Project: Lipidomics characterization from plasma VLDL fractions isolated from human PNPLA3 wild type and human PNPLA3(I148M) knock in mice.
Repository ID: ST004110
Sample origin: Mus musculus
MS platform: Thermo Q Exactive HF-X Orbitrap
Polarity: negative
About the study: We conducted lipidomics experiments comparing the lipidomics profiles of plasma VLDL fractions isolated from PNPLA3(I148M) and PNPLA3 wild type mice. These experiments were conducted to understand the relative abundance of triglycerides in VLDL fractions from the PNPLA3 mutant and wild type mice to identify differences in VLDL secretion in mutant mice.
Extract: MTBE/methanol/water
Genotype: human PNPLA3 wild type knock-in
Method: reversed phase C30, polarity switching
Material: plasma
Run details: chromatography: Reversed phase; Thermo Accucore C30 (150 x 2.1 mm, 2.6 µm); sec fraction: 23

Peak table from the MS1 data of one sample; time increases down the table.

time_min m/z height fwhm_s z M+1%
12.33 524.907 6.5e4 6 - -
12.33 230.098 6.1e4 9 - -
12.33 624.794 5.0e4 6 - -
12.35 480.961 2.2e5 18 - -
12.35 474.933 1.4e5 15 - -
12.35 496.850 1.3e5 16 - -
12.35 544.853 1.0e5 15 - -
12.35 399.150 9.7e4 7 - -
12.35 430.070 9.3e4 15 - -
12.35 501.910 9.1e4 11 - -
12.35 292.090 8.9e4 13 - -
12.35 314.109 8.5e4 15 - -
12.35 373.050 8.2e4 7 - -
12.35 429.136 7.9e4 9 - -
12.36 506.872 2.5e5 17 - -
12.36 503.907 1.7e5 16 - -
12.36 287.098 1.5e5 15 - -
12.36 551.884 1.3e5 15 - -
12.36 372.127 1.0e5 81 - -
12.36 400.885 9.8e4 5 - -
12.36 355.124 7.5e4 6 - -
12.36 481.463 6.2e4 12 - -
12.38 372.114 2.2e5 16 - -
12.38 781.633 2.1e5 11 - -
12.38 272.051 2.1e5 22 - -
12.38 367.135 2.0e5 11 - -
12.38 574.819 2.0e5 16 - -
12.38 369.103 1.9e5 10 - -
12.38 793.630 1.8e5 6 - -
12.38 564.896 1.5e5 16 - -
12.38 342.053 1.3e5 16 - -
12.38 457.167 1.3e5 20 - -
12.38 300.082 1.3e5 11 - -
12.38 488.862 1.3e5 17 - -
12.38 428.102 1.2e5 11 - -
12.38 722.619 1.2e5 7 - -
12.38 386.130 1.2e5 19 - -
12.38 204.970 1.2e5 8 - -
12.38 424.934 1.2e5 15 - -
12.38 327.093 1.1e5 11 - -
12.38 499.436 1.0e5 11 - -
12.38 236.106 1.0e5 15 - -
12.38 346.997 9.9e4 49 - -
12.38 699.619 9.8e4 21 - -
12.38 541.862 9.5e4 13 - -
12.38 341.108 9.3e4 21 - -
12.38 237.076 9.2e4 31 - -
12.38 411.385 8.9e4 7 - -
12.38 436.978 8.9e4 14 - -
12.38 467.448 8.7e4 21 - -
12.38 517.029 8.6e4 7 - -
12.38 403.093 8.5e4 5 - -
12.38 221.154 8.0e4 7 - -
12.39 294.982 2.6e5 24 - -
12.39 458.956 2.0e5 9 - -
12.39 470.913 1.9e5 18 - -
12.39 508.869 1.8e5 17 - -
12.39 530.935 1.8e5 16 - -
12.39 443.151 1.6e5 19 - -
12.39 455.152 1.6e5 12 - -
12.39 414.125 1.5e5 10 - -
12.39 526.817 1.4e5 15 - -
12.39 688.958 1.4e5 23 - -
12.39 600.854 1.3e5 14 - -
12.39 770.962 1.3e5 21 - -
12.39 524.820 1.2e5 14 - -
12.39 280.090 1.0e5 19 - -
12.39 400.108 1.0e5 12 - -
12.39 471.146 9.0e4 11 - -
12.39 264.934 8.6e4 5 - -
12.39 502.882 7.6e4 16 - -
12.41 460.892 2.5e5 16 - -
12.41 534.867 2.4e5 16 - -
12.41 355.087 2.4e5 10 - -
12.41 413.091 2.3e5 9 - -
12.41 486.952 2.3e5 17 - -
12.41 238.008 1.8e5 11 - -
12.41 558.868 1.2e5 16 - -
12.41 510.866 1.2e5 16 - -
12.41 434.981 1.1e5 17 - -
12.41 209.154 1.1e5 21 - -
12.41 711.654 9.0e4 22 - -
12.41 852.964 8.8e4 6 - -
12.41 485.162 8.8e4 9 - -
12.41 407.169 7.9e4 12 - -
12.41 356.980 6.9e4 9 - -
12.41 365.135 6.5e4 8 - -
12.41 843.593 5.4e4 15 - -
12.42 553.880 1.6e5 17 - -
12.42 427.972 1.6e5 17 - -
12.42 253.145 1.5e5 20 - -
12.42 474.907 1.4e5 16 - -
12.42 876.523 1.1e5 7 1 69
12.42 248.929 1.0e5 11 - -
12.42 772.959 9.6e4 14 - -
12.42 468.916 9.1e4 16 - -
12.42 428.964 7.8e4 12 - -
12.44 572.822 2.0e5 15 - -
12.44 454.901 1.4e5 17 - -
12.44 620.799 9.8e4 15 - -
12.44 582.844 8.5e4 18 - -
12.44 592.830 7.8e4 12 - -
12.44 735.583 7.7e4 32 - -
12.44 436.952 7.4e4 15 - -
12.44 944.509 5.7e4 5 - -
12.45 494.853 2.0e5 16 - -
12.45 504.876 1.9e5 16 - -
12.45 566.893 1.8e5 15 - -
12.45 507.208 1.3e5 50 - -
12.45 422.937 1.1e5 15 - -
12.45 483.961 1.0e5 14 - -
12.45 701.585 1.0e5 37 - -
12.45 598.857 9.7e4 14 - -
12.45 488.949 9.0e4 16 - -
12.45 544.828 7.2e4 14 - -
12.47 262.075 1.4e5 9 - -
12.47 455.411 1.3e5 18 - -
12.47 507.900 1.0e5 18 - -
12.47 485.958 9.6e4 15 - -
12.47 432.984 5.8e4 7 - -
12.48 208.072 1.3e5 22 - -
12.48 483.443 9.7e4 51 - -
12.48 690.956 9.5e4 54 - -
12.48 498.971 8.1e4 11 - -
12.49 776.546 2.0e5 14 1 71
12.49 642.807 7.1e4 5 - -
12.51 247.796 1.0e5 28 - -
12.53 616.869 5.6e4 6 - -
12.54 231.048 8.7e4 31 - -
12.54 773.582 6.7e4 5 - -
12.55 294.954 8.9e4 33 - -
12.57 608.846 1.7e5 72 - -
12.57 353.955 1.0e5 14 - -
12.57 453.136 5.9e4 6 - -
12.57 666.844 5.6e4 13 - -
12.57 403.093 5.4e4 6 - -
12.57 227.028 4.9e4 12 - -
12.58 606.849 2.5e5 64 - -
12.58 618.868 2.0e5 36 - -
12.58 652.829 1.4e5 48 - -
12.60 622.862 2.4e5 72 - -
12.60 337.906 1.0e5 41 - -
12.60 200.919 7.2e4 11 - -
12.60 344.091 6.7e4 11 - -
12.60 571.893 6.6e4 5 - -
12.60 232.932 5.4e4 7 - -
12.60 585.911 4.9e4 11 - -
12.61 604.852 2.0e5 77 - -
12.61 654.826 1.6e5 64 - -
12.61 788.526 1.6e5 8 1 67
12.61 206.646 8.2e4 11 - -
12.61 236.930 7.7e4 18 - -
12.61 219.098 6.2e4 17 - -
12.63 656.823 1.3e5 41 - -
12.63 582.909 1.2e5 9 - -
12.63 206.640 1.1e5 11 - -
12.63 766.539 1.1e5 8 - -
12.63 642.808 9.0e4 56 - -
12.63 356.145 7.2e4 8 - -
12.63 492.856 6.6e4 5 - -
12.63 644.805 5.8e4 10 - -
12.63 303.914 5.8e4 12 - -
12.64 744.565 1.1e5 7 1 67
12.64 385.135 8.3e4 21 - -
12.64 301.115 7.6e4 29 - -
12.64 756.946 6.9e4 15 - -
12.66 962.537 1.8e5 10 1 42
12.66 816.534 9.3e4 7 - -
12.66 202.918 8.8e4 8 - -
12.66 1030.525 8.7e4 11 - -
12.66 909.574 8.1e4 10 - -
12.66 632.883 7.9e4 14 - -
12.66 397.369 5.7e4 10 - -
12.67 249.964 2.2e5 14 - -
12.67 467.448 6.8e4 7 - -
12.67 357.153 6.2e4 5 - -
12.69 403.093 7.3e4 6 - -
12.69 342.053 6.7e4 9 - -
12.69 607.853 5.0e4 8 - -
12.70 249.117 1.0e5 13 - -
12.70 658.820 1.0e5 31 - -
12.70 610.843 9.2e4 15 - -
12.70 362.942 7.8e4 11 - -
12.72 212.911 2.0e5 7 - -
12.72 838.949 9.2e4 26 - -
12.73 312.911 9.8e4 18 - -
12.73 920.565 8.7e4 9 - -
12.73 701.585 7.8e4 14 - -
12.78 229.051 7.5e4 12 - -
12.78 587.907 7.4e4 22 - -
12.79 331.113 8.3e4 29 - -
12.79 572.822 6.2e4 9 - -
12.80 1006.525 1.4e5 11 - -
12.80 794.633 1.1e5 9 - -
12.80 649.554 1.1e5 27 - -
12.80 492.856 1.0e5 14 - -
12.80 439.416 9.9e4 22 - -
12.80 427.972 8.8e4 24 - -
12.80 638.813 8.0e4 8 - -
12.80 1068.494 7.0e4 8 - -
